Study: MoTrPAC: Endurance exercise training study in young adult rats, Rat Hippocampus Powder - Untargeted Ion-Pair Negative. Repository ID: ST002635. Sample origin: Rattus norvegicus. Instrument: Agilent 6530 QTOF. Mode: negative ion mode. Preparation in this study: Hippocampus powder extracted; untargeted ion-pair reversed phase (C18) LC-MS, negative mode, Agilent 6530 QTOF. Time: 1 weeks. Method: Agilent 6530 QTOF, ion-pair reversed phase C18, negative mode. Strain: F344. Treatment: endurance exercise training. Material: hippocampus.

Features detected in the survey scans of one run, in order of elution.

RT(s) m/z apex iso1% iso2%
358 737.744 2.1e3 - -
358 778.021 1.7e3 - -
358 392.905 1.3e3 - -
358 635.772 1.2e3 - -
359 684.831 3.6e3 - -
359 414.858 3.1e3 - -
359 512.835 2.4e3 - -
359 510.859 2.3e3 - -
359 196.951 1.6e3 - -
359 610.811 1.5e3 - -
359 782.809 1.4e3 - -
360 590.093 1.7e3 - -
360 544.799 1.4e3 - -
360 828.748 1.4e3 - -
360 722.778 1.2e3 - -
361 618.162 3.8e3 - -
361 716.139 2.8e3 - -
361 428.849 2.4e3 - -
361 388.065 1.9e3 - -
361 608.836 1.7e3 - -
361 642.125 1.3e3 - -
361 934.076 1.2e3 - -
362 842.737 4.7e3 - -
362 630.818 4.5e3 - -
362 314.905 4.2e3 - -
362 728.794 3.2e3 - -
362 216.929 1.9e3 - -
362 836.098 1.9e3 - -
362 940.712 1.2e3 - -
363 1055.896 2.0e3 - -
363 962.696 1.7e3 - -
363 336.888 1.2e3 - -
364 532.841 4.7e3 - -
364 434.864 2.2e3 - -
364 956.678 1.7e3 - -
364 611.145 1.7e3 - -
365 646.785 2.8e3 - -
366 136.892 4.9e3 - -
366 864.719 2.6e3 - -
366 750.777 2.2e3 - -
